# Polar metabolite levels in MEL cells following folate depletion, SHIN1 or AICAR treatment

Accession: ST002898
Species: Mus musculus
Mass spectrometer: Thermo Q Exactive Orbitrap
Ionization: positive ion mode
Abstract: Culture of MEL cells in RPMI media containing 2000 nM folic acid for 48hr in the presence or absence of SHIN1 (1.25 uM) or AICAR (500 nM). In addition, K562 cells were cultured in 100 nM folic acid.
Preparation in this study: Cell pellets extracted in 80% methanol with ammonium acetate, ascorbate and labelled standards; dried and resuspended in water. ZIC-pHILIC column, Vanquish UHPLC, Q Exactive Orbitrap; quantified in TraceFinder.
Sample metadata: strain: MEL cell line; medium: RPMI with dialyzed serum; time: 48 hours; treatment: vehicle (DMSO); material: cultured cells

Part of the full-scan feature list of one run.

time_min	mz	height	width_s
2.01	288.180	3.5e5	10
2.01	266.124	3.3e5	9
2.01	353.305	3.1e5	7
2.01	511.396	2.8e5	14
2.01	270.170	2.6e5	3
2.01	274.084	2.6e5	6
2.01	366.750	2.5e5	13
2.03	161.045	1.6e6	9
2.03	189.040	1.6e6	7
2.03	225.087	1.3e6	17
2.03	214.082	1.1e6	7
2.03	196.061	9.5e5	14
2.03	259.021	9.1e5	6
2.03	217.107	9.0e5	9
2.03	495.328	8.1e5	14
2.03	105.055	6.9e5	7
2.03	608.387	6.7e5	14
2.03	482.325	5.5e5	16
2.03	776.641	5.4e5	13
2.03	327.228	4.4e5	7
2.03	200.165	4.2e5	12
2.03	422.110	4.2e5	12
2.03	488.307	4.0e5	12
2.03	258.170	3.8e5	4
2.03	264.071	3.6e5	6
2.03	352.124	2.6e5	7
2.06	186.076	2.2e6	9
2.06	251.185	2.0e6	7
2.06	163.133	1.8e6	9
2.06	564.359	1.1e6	12
2.06	178.061	9.1e5	6
2.06	498.347	8.1e5	16
2.06	183.040	4.8e5	6
2.06	256.045	4.8e5	9
2.06	261.072	3.0e5	7
2.06	298.056	2.9e5	6
2.06	260.149	2.6e5	4
2.06	267.243	2.6e5	4
2.06	354.239	2.3e5	9
2.08	268.093	1.7e6	10
2.08	335.108	1.7e6	10
2.08	324.228	1.6e6	13
2.08	230.211	1.5e6	10
2.08	520.334	1.3e6	10
2.08	176.092	1.2e6	12
2.08	483.364	1.0e6	17
2.08	157.061	1.0e6	9
2.08	319.144	8.4e5	10
2.08	531.330	8.2e5	15
2.08	160.043	6.8e5	6
2.08	255.170	6.5e5	15
2.08	295.165	6.2e5	7
2.08	604.355	5.8e5	9
2.08	112.039	5.8e5	10
2.08	477.311	5.1e5	7
2.08	313.212	4.8e5	10
2.08	149.060	4.7e5	9
2.08	123.080	4.1e5	13
2.08	169.086	3.9e5	12
2.08	402.103	3.9e5	12
2.08	355.165	3.8e5	9
2.08	388.088	3.7e5	7
2.08	692.406	3.3e5	9
2.08	307.104	3.2e5	9
2.08	365.302	2.8e5	10
2.08	290.160	2.7e5	10
2.08	330.191	2.7e5	9
2.08	265.082	2.6e5	4
2.08	314.087	2.5e5	10
2.08	267.061	1.9e6	7
2.08	297.072	2.8e5	12
2.10	292.103	2.0e6	9
2.10	231.061	1.1e6	7
2.10	82.956	1.0e6	14
2.10	216.196	1.0e6	9
2.10	516.303	8.8e5	7
2.10	318.082	7.7e5	10
2.10	241.155	6.8e5	14
2.10	253.155	6.3e5	15
2.10	168.066	6.3e5	6
2.10	125.035	5.8e5	6
2.10	454.293	5.6e5	14
2.10	203.055	4.4e5	9
2.10	355.224	3.9e5	14
2.10	253.228	3.8e5	7
2.10	310.113	3.6e5	13
2.10	371.327	3.6e5	10
2.10	433.284	3.6e5	9
2.10	296.097	3.5e5	6
2.10	354.093	3.5e5	6
2.10	305.038	3.4e5	4
2.10	442.120	3.3e5	7
2.10	436.109	3.2e5	10
2.10	275.076	2.7e5	4
2.10	324.165	2.6e5	6
2.11	476.307	1.7e6	8
2.11	468.309	1.6e6	13
2.11	282.279	6.3e5	20
2.11	357.181	3.0e5	6
2.13	144.029	1.6e6	7
2.13	721.592	1.4e6	46
2.13	209.056	1.4e6	10
2.13	343.296	1.3e6	9
2.13	116.034	1.1e6	6
2.13	487.303	1.0e6	13
2.13	143.045	9.6e5	7
2.13	242.175	9.5e5	9
2.13	239.212	9.4e5	12
2.13	269.077	8.5e5	11
2.13	443.277	8.3e5	10
2.13	237.170	7.9e5	6
2.13	347.109	7.6e5	20
2.13	320.098	6.8e5	20
2.13	330.082	6.5e5	9
2.13	731.607	6.4e5	20
2.13	337.155	5.7e5	10
2.13	298.274	5.5e5	13
2.13	248.135	5.4e5	9
2.13	190.108	5.2e5	6
2.13	794.630	4.9e5	9
2.13	575.356	4.8e5	10
2.13	692.522	4.7e5	7
2.13	359.108	4.4e5	16
2.13	203.066	4.2e5	6
2.13	285.130	3.9e5	6
2.13	362.108	3.9e5	13
2.13	465.259	3.4e5	7
2.13	255.207	3.2e5	6
2.13	294.118	3.0e5	4
2.13	360.093	2.8e5	11
2.13	322.077	2.8e5	4
2.13	299.197	2.7e5	12
2.13	310.201	2.7e5	4
2.13	337.140	6.0e5	7
2.13	338.160	5.4e5	7
2.13	371.228	2.9e5	7
2.15	195.040	2.0e6	9
2.15	225.196	1.7e6	12
2.15	321.133	1.7e6	6
2.15	181.170	1.3e6	10
2.15	146.118	1.3e6	9
2.15	241.118	1.3e6	13
2.15	198.040	1.2e6	20
2.15	183.113	1.0e6	11
2.15	180.102	9.4e5	14
2.15	237.060	8.9e5	6
2.15	285.108	8.7e5	14
2.15	182.045	8.6e5	9
2.15	785.652	8.5e5	46
2.15	206.103	7.0e5	7
2.15	346.125	6.8e5	11
2.15	343.114	6.6e5	13
2.15	221.165	6.3e5	7
2.15	842.662	6.1e5	24
2.15	181.097	6.1e5	6
2.15	171.149	5.6e5	13
2.15	472.275	5.0e5	7
2.15	154.050	4.9e5	9
2.15	303.123	4.9e5	6
2.15	252.098	3.5e5	3
2.15	280.139	2.8e5	6
2.15	410.110	2.7e5	7
2.15	270.170	2.6e5	4
2.16	301.285	4.0e5	10
2.16	285.181	3.0e5	13
2.18	811.668	2.1e6	52
2.18	300.290	1.9e6	16
2.18	258.134	1.8e6	6
2.18	491.104	1.7e6	7
2.18	229.034	1.6e6	6
2.18	508.130	1.6e6	9
2.18	259.042	1.6e6	6
2.18	294.082	1.5e6	6
2.18	336.129	1.3e6	7
2.18	253.191	1.0e6	19
2.18	240.050	9.4e5	7
2.18	317.098	9.3e5	20
2.18	452.121	8.3e5	7
2.18	299.087	6.8e5	27
2.18	236.067	6.3e5	6
2.18	268.103	6.3e5	10
2.18	194.045	6.1e5	7
2.18	302.087	5.9e5	16
2.18	408.114	5.9e5	9
2.18	253.082	5.8e5	7
2.18	277.093	5.6e5	6
2.18	168.029	5.5e5	6
2.18	517.100	5.1e5	7
2.18	312.071	4.8e5	7
2.18	263.077	4.7e5	7
2.18	266.173	4.7e5	7
2.18	518.322	4.2e5	17
2.18	275.016	3.5e5	4
2.18	311.087	3.3e5	4
2.18	338.108	3.0e5	9
2.18	377.119	2.8e5	10
2.18	432.311	2.8e5	9
2.18	398.130	2.7e5	4
2.18	273.060	2.7e5	4
2.18	266.223	8.2e5	10
